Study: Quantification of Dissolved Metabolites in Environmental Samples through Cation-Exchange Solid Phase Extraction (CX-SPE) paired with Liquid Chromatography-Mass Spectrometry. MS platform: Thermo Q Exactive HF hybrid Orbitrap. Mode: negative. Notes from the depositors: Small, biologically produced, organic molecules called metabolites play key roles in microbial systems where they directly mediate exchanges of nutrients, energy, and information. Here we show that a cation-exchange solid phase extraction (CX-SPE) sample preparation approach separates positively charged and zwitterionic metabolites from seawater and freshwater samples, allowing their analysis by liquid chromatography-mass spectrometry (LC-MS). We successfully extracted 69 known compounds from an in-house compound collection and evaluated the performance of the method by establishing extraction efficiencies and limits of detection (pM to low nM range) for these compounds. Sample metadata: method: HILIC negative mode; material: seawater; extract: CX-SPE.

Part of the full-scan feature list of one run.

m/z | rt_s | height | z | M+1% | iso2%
122.035 | 124 | 2.5e5 | - | - | -
90.009 | 124 | 2.5e5 | - | - | -
182.013 | 124 | 2.3e5 | - | - | -
69.008 | 124 | 1.5e5 | - | - | -
114.019 | 124 | 1.2e5 | - | - | -
172.991 | 124 | 9.8e4 | - | - | -
137.046 | 124 | 4.5e4 | - | - | -
93.017 | 124 | 4.4e4 | - | - | -
66.009 | 125 | 2.9e5 | - | - | -
107.024 | 125 | 2.4e5 | - | - | -
131.071 | 125 | 2.4e5 | - | - | -
95.024 | 125 | 2.4e5 | - | - | -
96.056 | 125 | 2.2e5 | - | - | -
65.997 | 125 | 2.2e5 | - | - | -
111.055 | 125 | 2.2e5 | - | - | -
138.066 | 125 | 2.1e5 | - | - | -
123.067 | 125 | 2.0e5 | - | - | -
239.002 | 125 | 2.0e5 | - | - | -
144.056 | 125 | 1.7e5 | - | - | -
149.046 | 125 | 1.6e5 | - | - | -
112.039 | 125 | 1.3e5 | - | - | -
150.001 | 125 | 1.2e5 | - | - | -
169.066 | 125 | 8.6e4 | - | - | -
84.044 | 125 | 7.8e4 | - | - | -
84.019 | 125 | 7.6e4 | - | - | -
171.012 | 125 | 7.6e4 | - | - | -
135.030 | 125 | 7.5e4 | - | - | -
181.017 | 125 | 7.0e4 | - | - | -
87.019 | 125 | 5.8e4 | - | - | -
146.046 | 125 | 4.8e4 | - | - | -
150.030 | 125 | 4.7e4 | - | - | -
115.050 | 125 | 4.2e4 | - | - | -
168.103 | 126 | 2.6e5 | - | - | -
228.034 | 126 | 2.0e5 | - | - | -
226.010 | 126 | 1.8e5 | - | - | -
133.065 | 126 | 1.3e5 | - | - | -
214.145 | 126 | 1.1e5 | - | - | -
164.035 | 126 | 1.0e5 | - | - | -
227.105 | 126 | 5.9e4 | - | - | -
204.066 | 126 | 4.3e4 | - | - | -
167.071 | 126 | 3.8e4 | - | - | -
163.040 | 127 | 1.9e5 | - | - | -
196.007 | 127 | 1.3e5 | - | - | -
163.043 | 127 | 5.0e4 | - | - | -
124.039 | 127 | 3.9e4 | - | - | -
193.073 | 127 | 3.9e4 | - | - | -
185.991 | 128 | 1.1e5 | - | - | -
109.941 | 128 | 4.3e4 | - | - | -
174.055 | 128 | 3.6e4 | - | - | -
103.039 | 128 | 3.6e4 | - | - | -
212.132 | 129 | 8.0e4 | - | - | -
269.969 | 129 | 5.7e4 | - | - | -
379.139 | 129 | 4.0e4 | - | - | -
213.023 | 130 | 2.7e5 | - | - | -
136.016 | 130 | 1.7e5 | - | - | -
167.034 | 130 | 5.1e4 | - | - | -
140.035 | 130 | 4.6e4 | - | - | -
151.092 | 131 | 1.5e5 | - | - | -
100.960 | 131 | 1.0e5 | - | - | -
122.035 | 132 | 3.0e5 | - | - | -
146.072 | 132 | 2.6e5 | - | - | -
108.056 | 132 | 2.5e5 | - | - | -
198.078 | 132 | 2.5e5 | - | - | -
121.040 | 132 | 2.4e5 | - | - | -
162.078 | 132 | 2.2e5 | - | - | -
116.024 | 132 | 2.2e5 | - | - | -
135.067 | 132 | 2.2e5 | - | - | -
89.013 | 132 | 2.0e5 | - | - | -
200.094 | 132 | 2.0e5 | - | - | -
225.089 | 132 | 1.8e5 | - | - | -
119.061 | 132 | 1.6e5 | - | - | -
161.082 | 132 | 1.6e5 | - | - | -
201.077 | 132 | 1.6e5 | - | - | -
239.106 | 132 | 1.5e5 | - | - | -
174.078 | 132 | 1.4e5 | - | - | -
108.019 | 132 | 1.4e5 | - | - | -
216.089 | 132 | 1.4e5 | - | - | -
125.035 | 132 | 1.3e5 | - | - | -
210.078 | 132 | 1.3e5 | - | - | -
191.094 | 132 | 1.3e5 | - | - | -
159.045 | 132 | 1.2e5 | - | - | -
230.105 | 132 | 1.1e5 | - | - | -
142.040 | 132 | 1.0e5 | - | - | -
199.073 | 132 | 9.7e4 | - | - | -
243.100 | 132 | 9.4e4 | - | - | -
204.089 | 132 | 9.4e4 | - | - | -
164.082 | 132 | 9.0e4 | - | - | -
221.046 | 132 | 8.0e4 | - | - | -
95.060 | 132 | 7.9e4 | - | - | -
151.062 | 132 | 7.6e4 | - | - | -
115.029 | 132 | 7.6e4 | - | - | -
229.085 | 132 | 7.5e4 | - | - | -
187.073 | 132 | 7.4e4 | - | - | -
158.072 | 132 | 7.4e4 | - | - | -
147.031 | 132 | 7.4e4 | - | - | -
176.083 | 132 | 6.5e4 | - | - | -
189.089 | 132 | 6.5e4 | - | - | -
139.051 | 132 | 5.9e4 | - | - | -
242.104 | 132 | 5.6e4 | - | - | -
170.046 | 132 | 5.4e4 | - | - | -
185.154 | 132 | 4.7e4 | - | - | -
200.057 | 132 | 4.7e4 | - | - | -
172.070 | 132 | 4.2e4 | - | - | -
82.960 | 132 | 4.2e4 | - | - | -
174.108 | 132 | 4.0e4 | - | - | -
166.094 | 132 | 3.6e4 | - | - | -
185.082 | 132 | 2.5e5 | - | - | -
177.078 | 132 | 2.2e5 | - | - | -
162.067 | 132 | 2.2e5 | - | - | -
228.089 | 132 | 9.1e4 | - | - | -
98.948 | 132 | 5.6e4 | - | - | -
328.156 | 132 | 5.3e4 | - | - | -
101.035 | 132 | 5.2e4 | - | - | -
254.104 | 132 | 4.0e4 | - | - | -
149.024 | 133 | 1.9e5 | - | - | -
115.039 | 133 | 1.4e5 | - | - | -
153.981 | 133 | 1.1e5 | - | - | -
162.030 | 133 | 7.6e4 | - | - | -
229.051 | 133 | 6.5e4 | - | - | -
93.000 | 133 | 6.1e4 | - | - | -
205.050 | 133 | 5.5e4 | - | - | -
261.135 | 133 | 5.3e4 | - | - | -
227.057 | 133 | 4.9e4 | - | - | -
126.030 | 133 | 4.8e4 | - | - | -
96.044 | 133 | 4.2e4 | - | - | -
74.990 | 134 | 2.7e5 | - | - | -
256.029 | 134 | 2.4e5 | - | - | -
166.081 | 134 | 1.5e5 | - | - | -
92.021 | 134 | 1.2e5 | - | - | -
201.113 | 134 | 1.1e5 | - | - | -
186.030 | 134 | 1.0e5 | - | - | -
168.094 | 134 | 1.0e5 | - | - | -
93.018 | 134 | 8.7e4 | - | - | -
175.097 | 134 | 6.8e4 | - | - | -
227.183 | 134 | 6.5e4 | - | - | -
242.013 | 134 | 6.0e4 | - | - | -
220.062 | 134 | 6.0e4 | - | - | -
181.025 | 134 | 5.3e4 | - | - | -
160.076 | 134 | 5.0e4 | - | - | -
116.071 | 134 | 4.5e4 | - | - | -
180.103 | 134 | 4.1e4 | - | - | -
195.067 | 134 | 4.0e4 | - | - | -
210.113 | 134 | 3.8e4 | - | - | -
285.272 | 134 | 3.5e4 | - | - | -
131.071 | 135 | 3.0e5 | - | - | -
154.087 | 135 | 2.8e5 | - | - | -
127.039 | 135 | 2.6e5 | - | - | -
139.092 | 135 | 2.4e5 | - | - | -
128.083 | 135 | 2.3e5 | - | - | -
113.023 | 135 | 2.3e5 | - | - | -
172.097 | 135 | 2.2e5 | - | - | -
123.044 | 135 | 2.1e5 | - | - | -
257.176 | 135 | 2.0e5 | - | - | -
168.030 | 135 | 2.0e5 | - | - | -
192.066 | 135 | 1.8e5 | - | - | -
155.071 | 135 | 1.7e5 | - | - | -
164.071 | 135 | 1.7e5 | - | - | -
150.055 | 135 | 1.7e5 | - | - | -
200.129 | 135 | 1.5e5 | - | - | -
141.055 | 135 | 1.3e5 | - | - | -
158.082 | 135 | 1.3e5 | - | - | -
185.045 | 135 | 1.3e5 | - | - | -
127.076 | 135 | 1.3e5 | - | - | -
153.031 | 135 | 1.2e5 | - | - | -
126.055 | 135 | 1.2e5 | - | - | -
97.065 | 135 | 1.2e5 | - | - | -
83.049 | 135 | 1.2e5 | - | - | -
172.040 | 135 | 1.1e5 | - | - | -
113.060 | 135 | 1.1e5 | - | - | -
125.060 | 135 | 1.1e5 | - | - | -
211.098 | 135 | 9.9e4 | - | - | -
178.050 | 135 | 9.7e4 | - | - | -
188.046 | 135 | 9.7e4 | - | - | -
189.113 | 135 | 9.6e4 | - | - | -
184.098 | 135 | 7.9e4 | - | - | -
171.029 | 135 | 7.5e4 | - | - | -
151.051 | 135 | 7.4e4 | - | - | -
119.034 | 135 | 7.3e4 | - | - | -
179.071 | 135 | 7.1e4 | - | - | -
217.108 | 135 | 7.1e4 | - | - | -
208.061 | 135 | 6.8e4 | - | - | -
147.056 | 135 | 6.4e4 | - | - | -
181.051 | 135 | 6.1e4 | - | - | -
180.066 | 135 | 6.1e4 | - | - | -
182.046 | 135 | 6.0e4 | - | - | -
243.088 | 135 | 5.4e4 | - | - | -
154.050 | 135 | 5.3e4 | - | - | -
83.013 | 135 | 5.3e4 | - | - | -
214.109 | 135 | 5.2e4 | - | - | -
196.098 | 135 | 4.6e4 | - | - | -
166.014 | 135 | 4.6e4 | - | - | -
205.025 | 135 | 4.5e4 | - | - | -
162.056 | 135 | 4.2e4 | - | - | -
229.109 | 135 | 4.2e4 | - | - | -
203.046 | 135 | 4.1e4 | - | - | -
139.039 | 135 | 3.9e4 | - | - | -
182.082 | 135 | 3.8e4 | - | - | -
217.072 | 135 | 3.7e4 | - | - | -
156.996 | 136 | 2.7e5 | - | - | -
312.171 | 136 | 2.2e5 | - | - | -
170.082 | 136 | 1.4e5 | - | - | -
145.040 | 136 | 1.3e5 | - | - | -
167.053 | 136 | 1.3e5 | - | - | -
179.046 | 136 | 1.3e5 | - | - | -
151.006 | 136 | 1.2e5 | - | - | -
203.093 | 136 | 1.1e5 | - | - | -
189.030 | 136 | 1.1e5 | - | - | -
188.035 | 136 | 1.1e5 | - | - | -
136.040 | 136 | 1.1e5 | - | - | -
215.093 | 136 | 9.4e4 | - | - | -
156.066 | 136 | 8.5e4 | - | - | -
99.044 | 136 | 7.2e4 | - | - | -
420.171 | 136 | 6.7e4 | - | - | -
222.078 | 136 | 6.1e4 | - | - | -
144.045 | 136 | 6.0e4 | - | - | -
181.062 | 136 | 5.3e4 | - | - | -
168.066 | 136 | 5.2e4 | - | - | -
193.062 | 136 | 5.1e4 | - | - | -
504.192 | 136 | 3.8e4 | - | - | -
149.071 | 137 | 3.8e4 | - | - | -
227.129 | 138 | 1.6e5 | - | - | -
143.034 | 138 | 1.4e5 | - | - | -
61.017 | 138 | 1.4e5 | - | - | -
178.054 | 138 | 6.0e4 | - | - | -
310.130 | 138 | 4.5e4 | - | - | -
207.050 | 138 | 3.8e4 | - | - | -
215.057 | 138 | 3.5e4 | - | - | -
61.004 | 139 | 6.2e4 | - | - | -
159.030 | 139 | 6.0e4 | - | - | -
133.991 | 139 | 5.0e4 | - | - | -
109.051 | 139 | 4.5e4 | - | - | -
212.020 | 140 | 6.9e4 | - | - | -
140.071 | 141 | 1.3e5 | - | - | -
76.987 | 141 | 6.7e4 | - | - | -
99.008 | 141 | 6.4e4 | - | - | -
110.939 | 141 | 3.9e4 | - | - | -
393.010 | 141 | 3.5e4 | - | - | -
146.072 | 142 | 1.9e5 | - | - | -
204.089 | 142 | 6.1e4 | - | - | -
134.059 | 142 | 5.6e4 | - | - | -
139.050 | 142 | 5.2e4 | - | - | -
167.053 | 143 | 1.5e5 | - | - | -
194.906 | 143 | 1.1e5 | - | - | -
238.072 | 143 | 5.1e4 | - | - | -
184.109 | 144 | 6.9e4 | - | - | -
96.969 | 144 | 6.0e4 | - | - | -
227.178 | 145 | 5.1e4 | - | - | -
191.057 | 145 | 4.7e4 | - | - | -
98.966 | 145 | 3.7e4 | - | - | -
176.082 | 146 | 7.0e4 | - | - | -
193.073 | 146 | 4.6e4 | - | - | -
117.928 | 146 | 3.9e4 | - | - | -
419.187 | 147 | 4.0e4 | - | - | -
180.981 | 147 | 3.5e4 | - | - | -
174.954 | 147 | 6.9e4 | - | - | -
167.997 | 148 | 3.0e5 | - | - | -
167.053 | 148 | 1.3e5 | - | - | -
61.116 | 149 | 1.4e5 | - | - | -
146.965 | 149 | 7.9e4 | - | - | -
94.962 | 149 | 3.6e4 | - | - | -
170.061 | 150 | 1.3e5 | - | - | -
109.028 | 150 | 3.7e4 | - | - | -
162.030 | 150 | 3.6e4 | - | - | -
355.099 | 152 | 1.4e5 | - | - | -
386.183 | 152 | 4.1e4 | - | - | -
155.946 | 152 | 3.6e4 | - | - | -
69.008 | 153 | 1.3e5 | - | - | -
121.040 | 154 | 1.4e5 | - | - | -
76.987 | 154 | 1.4e5 | - | - | -
123.019 | 154 | 5.9e4 | - | - | -
88.003 | 154 | 4.5e4 | - | - | -
125.071 | 154 | 4.0e4 | - | - | -
116.034 | 154 | 3.6e4 | - | - | -
124.039 | 154 | 3.5e4 | - | - | -
198.078 | 155 | 2.1e5 | - | - | -
162.078 | 155 | 1.8e5 | - | - | -
161.083 | 155 | 1.4e5 | - | - | -
160.051 | 155 | 1.3e5 | - | - | -
210.079 | 155 | 1.2e5 | - | - | -
156.056 | 155 | 1.0e5 | - | - | -
158.047 | 155 | 7.9e4 | - | - | -
255.100 | 155 | 5.5e4 | - | - | -
200.057 | 155 | 5.2e4 | - | - | -
147.031 | 155 | 5.1e4 | - | - | -
178.073 | 155 | 4.2e4 | - | - | -
201.089 | 155 | 3.9e4 | - | - | -
243.088 | 155 | 3.6e4 | - | - | -
242.105 | 155 | 3.6e4 | - | - | -
116.928 | 156 | 2.8e5 | - | - | -
61.027 | 156 | 6.5e4 | - | - | -
88.987 | 156 | 4.1e4 | - | - | -
131.071 | 157 | 2.6e5 | - | - | -
167.053 | 157 | 1.3e5 | - | - | -
286.913 | 158 | 6.7e4 | - | - | -
395.091 | 159 | 3.8e4 | - | - | -
176.094 | 160 | 4.9e4 | - | - | -
65.997 | 161 | 2.2e5 | - | - | -
177.078 | 161 | 2.1e5 | - | - | -
162.067 | 161 | 2.0e5 | - | - | -
135.067 | 161 | 2.0e5 | - | - | -
189.078 | 161 | 1.9e5 | - | - | -
172.062 | 161 | 1.9e5 | - | - | -
116.024 | 161 | 1.8e5 | - | - | -
144.056 | 161 | 1.8e5 | - | - | -
173.083 | 161 | 1.7e5 | - | - | -
198.078 | 161 | 1.7e5 | - | - | -
134.072 | 161 | 1.6e5 | - | - | -
162.078 | 161 | 1.6e5 | - | - | -
108.019 | 161 | 1.6e5 | - | - | -
161.083 | 161 | 1.5e5 | - | - | -
89.013 | 161 | 1.4e5 | - | - | -
119.061 | 161 | 1.2e5 | - | - | -
125.035 | 161 | 1.1e5 | - | - | -
216.089 | 161 | 1.1e5 | - | - | -
183.067 | 161 | 1.0e5 | - | - | -
225.089 | 161 | 9.9e4 | - | - | -
191.094 | 161 | 9.8e4 | - | - | -
161.046 | 161 | 9.5e4 | - | - | -
203.093 | 161 | 7.9e4 | - | - | -
188.094 | 161 | 7.6e4 | - | - | -
204.089 | 161 | 7.5e4 | - | - | -
174.067 | 161 | 7.4e4 | - | - | -
199.074 | 161 | 7.2e4 | - | - | -
115.029 | 161 | 6.9e4 | - | - | -
158.072 | 161 | 6.7e4 | - | - | -
201.089 | 161 | 6.1e4 | - | - | -
150.030 | 161 | 5.3e4 | - | - | -
211.074 | 161 | 5.3e4 | - | - | -
176.057 | 161 | 5.1e4 | - | - | -
242.105 | 161 | 4.9e4 | - | - | -
193.073 | 161 | 4.3e4 | - | - | -
197.083 | 161 | 4.1e4 | - | - | -
159.030 | 161 | 4.1e4 | - | - | -
170.046 | 161 | 3.6e4 | - | - | -
108.056 | 162 | 2.6e5 | - | - | -
90.009 | 162 | 2.5e5 | - | - | -
107.024 | 162 | 2.4e5 | - | - | -
66.009 | 162 | 2.4e5 | - | - | -
96.056 | 162 | 2.2e5 | - | - | -
175.062 | 162 | 2.2e5 | - | - | -
138.066 | 162 | 2.1e5 | - | - | -
146.072 | 162 | 2.0e5 | - | - | -
93.008 | 162 | 1.8e5 | - | - | -
123.067 | 162 | 1.7e5 | - | - | -
185.083 | 162 | 1.6e5 | - | - | -
149.046 | 162 | 1.6e5 | - | - | -
202.073 | 162 | 1.4e5 | - | - | -
133.040 | 162 | 1.4e5 | - | - | -
146.035 | 162 | 1.3e5 | - | - | -
104.024 | 162 | 1.2e5 | - | - | -
160.062 | 162 | 1.2e5 | - | - | -
165.078 | 162 | 1.2e5 | - | - | -
117.019 | 162 | 9.6e4 | - | - | -
158.046 | 162 | 9.4e4 | - | - | -
151.062 | 162 | 8.5e4 | - | - | -
79.029 | 162 | 8.3e4 | - | - | -
153.030 | 162 | 6.3e4 | - | - | -
138.030 | 162 | 6.2e4 | - | - | -
187.073 | 162 | 6.1e4 | - | - | -
140.046 | 162 | 5.7e4 | - | - | -
179.057 | 162 | 5.6e4 | - | - | -
147.019 | 162 | 5.5e4 | - | - | -
135.030 | 162 | 5.4e4 | - | - | -
149.083 | 162 | 5.3e4 | - | - | -
172.070 | 162 | 4.4e4 | - | - | -
94.004 | 162 | 4.0e4 | - | - | -
139.937 | 162 | 3.9e4 | - | - | -
97.003 | 162 | 3.5e4 | - | - | -
95.060 | 163 | 6.3e4 | - | - | -
144.975 | 163 | 6.1e4 | - | - | -
194.940 | 166 | 4.0e4 | - | - | -
127.003 | 168 | 4.6e4 | - | - | -
122.035 | 169 | 2.5e5 | - | - | -
175.062 | 169 | 1.9e5 | - | - | -
162.067 | 169 | 1.8e5 | - | - | -
116.024 | 169 | 1.5e5 | - | - | -
69.008 | 169 | 1.1e5 | - | - | -
227.171 | 169 | 6.6e4 | - | - | -
229.084 | 169 | 6.5e4 | - | - | -
230.105 | 169 | 6.4e4 | - | - | -
87.019 | 169 | 3.5e4 | - | - | -
66.009 | 170 | 2.9e5 | - | - | -
108.019 | 170 | 1.3e5 | - | - | -
134.864 | 170 | 1.2e5 | - | - | -
84.019 | 170 | 7.6e4 | - | - | -
81.952 | 170 | 6.0e4 | - | - | -
212.016 | 170 | 6.0e4 | - | - | -
137.054 | 170 | 4.3e4 | - | - | -
167.053 | 171 | 1.2e5 | - | - | -
339.905 | 171 | 1.1e5 | - | - | -
171.831 | 171 | 6.5e4 | - | - | -
125.899 | 171 | 6.2e4 | - | - | -
136.862 | 171 | 4.3e4 | - | - | -
166.014 | 171 | 4.1e4 | - | - | -
61.001 | 172 | 2.4e5 | - | - | -
61.116 | 172 | 1.6e5 | - | - | -
123.901 | 172 | 1.4e5 | - | - | -
140.965 | 172 | 1.4e5 | - | - | -
167.836 | 172 | 7.2e4 | - | - | -
201.023 | 172 | 6.7e4 | - | - | -
